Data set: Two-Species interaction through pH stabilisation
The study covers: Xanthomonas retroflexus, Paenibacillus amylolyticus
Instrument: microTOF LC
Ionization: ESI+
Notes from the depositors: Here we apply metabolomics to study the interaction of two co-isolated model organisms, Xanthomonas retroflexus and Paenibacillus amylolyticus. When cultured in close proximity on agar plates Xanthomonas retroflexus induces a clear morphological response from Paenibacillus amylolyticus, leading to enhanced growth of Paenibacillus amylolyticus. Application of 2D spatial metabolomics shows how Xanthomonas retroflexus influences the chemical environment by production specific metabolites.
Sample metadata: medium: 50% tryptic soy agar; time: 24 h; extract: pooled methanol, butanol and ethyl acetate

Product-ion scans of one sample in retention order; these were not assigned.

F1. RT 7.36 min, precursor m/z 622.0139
269.945 18
289.956 14
311.956 11
331.957 12
351.966 13
393.979 21
413.979 15
415.975 14
455.995 11
475.996 18
477.988 34
540.008 100
541.006 13
558.022 22

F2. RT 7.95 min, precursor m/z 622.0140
227.941 12
267.948 10
269.942 13
287.955 16
329.963 11
331.959 17
351.968 13
393.977 28
413.978 13
415.978 9
455.985 21
457.976 10
475.994 23
477.988 30
540.008 100
541.007 13
558.012 27

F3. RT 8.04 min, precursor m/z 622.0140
269.944 11
274.941 18
287.957 22
289.954 17
297.251 100
298.254 22
331.961 23
349.182 18
351.969 19
353.959 14
393.976 32
413.980 16
415.977 12
455.989 17
475.997 26
477.989 27
540.006 72
541.008 14
558.014 16

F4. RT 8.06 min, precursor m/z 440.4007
102.113 7
283.271 70
284.276 17
299.264 11
300.295 15
340.327 100
341.332 20

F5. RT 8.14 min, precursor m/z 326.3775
186.235 100

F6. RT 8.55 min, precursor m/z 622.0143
269.949 15
289.955 14
290.931 11
331.956 18
351.967 16
393.974 24
413.978 22
415.976 19
455.988 20
475.991 22
477.989 49
540.007 100
541.007 17
558.019 38

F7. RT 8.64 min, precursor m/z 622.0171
311.959 12
331.962 13
351.968 15
393.979 28
413.978 20
415.984 15
455.994 17
476.002 20
477.995 35
481.396 12
540.009 100
541.014 19
558.020 32

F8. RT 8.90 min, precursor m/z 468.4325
311.302 68
312.306 14
328.328 17
368.358 100
369.361 24
370.362 5

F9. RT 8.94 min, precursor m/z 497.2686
309.129 6
364.178 6
365.175 5
385.156 8
441.219 100
442.221 22
443.220 5

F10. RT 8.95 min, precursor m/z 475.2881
251.057 97
252.061 12
307.116 100
308.121 15
363.179 59
364.181 12

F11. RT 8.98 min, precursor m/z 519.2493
251.057 55
252.065 14
307.117 100
308.118 17
363.179 96
364.183 27

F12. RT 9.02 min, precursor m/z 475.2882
251.057 100
252.061 11
307.117 87
308.122 16
363.178 54
364.179 13

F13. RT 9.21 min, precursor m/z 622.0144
289.953 17
311.947 17
331.963 22
393.978 37
455.989 23
475.992 33
477.987 37
481.426 32
540.009 100
541.004 19
558.018 43

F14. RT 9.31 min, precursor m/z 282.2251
134.114 100
135.119 10
210.140 28
211.148 27
212.152 6

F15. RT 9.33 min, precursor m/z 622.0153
245.948 21
289.949 25
331.962 21
351.973 17
393.974 22
413.982 28
415.975 17
455.993 22
475.996 36
477.992 54
481.426 28
540.013 100
558.020 35

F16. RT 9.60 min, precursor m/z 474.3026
250.074 44
251.067 5
306.134 65
307.131 15
362.194 100
363.194 31
418.256 10
419.255 5

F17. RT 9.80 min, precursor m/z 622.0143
331.960 30
393.974 21
413.981 20
415.975 25
455.992 38
477.990 47
481.428 100
482.436 45
540.008 98
558.018 32

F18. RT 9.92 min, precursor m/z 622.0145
331.964 23
393.977 27
415.973 20
455.989 20
475.991 44
477.988 58
481.425 71
482.425 25
540.008 100
558.025 25

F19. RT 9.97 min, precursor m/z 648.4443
109.121 7
121.119 5
237.230 6
280.269 6
507.442 100
508.444 29
509.456 25
510.465 9

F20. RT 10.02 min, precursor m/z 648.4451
237.230 4
280.272 4
285.251 5
507.441 100
508.445 36
509.454 32
510.459 8

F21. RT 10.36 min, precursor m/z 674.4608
95.106 5
109.122 7
121.123 6
135.137 6
149.149 7
223.215 8
237.232 14
266.256 7
280.268 6
297.252 6
311.264 9
533.456 100
534.460 44
535.466 18
536.475 6

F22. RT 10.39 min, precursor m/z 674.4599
121.119 7
223.217 6
237.234 10
266.253 7
280.275 5
297.248 6
311.268 6
533.456 100
534.459 34
535.473 18
536.465 4

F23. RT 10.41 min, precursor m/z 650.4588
95.109 8
109.122 6
111.136 8
123.138 6
211.218 5
254.261 9
268.268 8
285.248 9
299.265 11
507.440 86
508.450 29
509.456 100
510.460 37
511.464 10

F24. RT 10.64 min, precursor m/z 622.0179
331.961 3
393.973 3
413.980 3
455.982 3
465.224 7
475.998 4
477.988 7
521.283 4
540.006 18
541.003 3
558.011 4
622.027 100

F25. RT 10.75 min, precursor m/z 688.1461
149.060 10
167.070 9
207.045 6
219.222 6
223.075 33
224.075 10
225.057 25
226.057 8
237.233 13
239.107 6
267.009 11
280.273 9
281.058 12
285.019 34
286.020 8
287.020 6
299.069 32
300.071 10
301.068 6
311.267 9
341.023 26
342.026 8
343.019 7
355.074 74
356.077 33
357.075 18
358.073 7
359.033 54
360.034 22
361.030 13
371.105 7
429.085 12
430.091 7
547.471 100
548.476 42
549.478 12

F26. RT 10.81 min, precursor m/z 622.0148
393.975 35
413.977 29
455.990 19
475.995 39
477.992 66
540.007 100
558.021 48

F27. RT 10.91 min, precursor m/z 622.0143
475.998 38
477.988 45
540.004 100
558.016 23

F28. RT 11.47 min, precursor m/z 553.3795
263.210 6
313.190 100
314.191 23
550.630 5

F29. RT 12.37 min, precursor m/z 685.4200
495.267 40
496.269 100
552.332 59
553.327 47
608.382 40
609.386 41

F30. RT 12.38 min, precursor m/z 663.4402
327.085 7
383.148 20
384.148 4
439.206 31
440.209 15
495.268 100
496.272 33
497.271 8
551.330 65
552.332 19
607.391 14
608.394 6

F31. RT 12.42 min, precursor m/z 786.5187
123.111 9
124.106 100
125.104 7
439.205 9
495.268 20
496.270 8
551.331 26
552.333 9
607.392 20
608.396 8
663.456 6

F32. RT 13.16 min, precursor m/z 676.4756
109.122 4
219.225 4
237.233 12
268.272 8
280.275 5
299.271 5
311.262 5
533.454 9
535.477 100
536.478 34
537.485 7

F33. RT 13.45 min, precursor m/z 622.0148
126.011 9
245.950 6
248.927 7
267.950 6
269.945 10
274.946 11
287.959 9
289.951 14
290.940 8
291.944 12
292.937 8
309.963 7
311.961 7
329.962 9
331.962 18
333.954 6
349.966 8
350.959 6
351.962 22
352.953 7
353.967 9
373.973 9
393.974 29
395.971 7
413.978 9
414.976 6
415.973 22
455.989 22
457.981 7
475.996 22
477.991 46
478.996 6
540.009 100
541.008 15
558.019 29
559.017 6
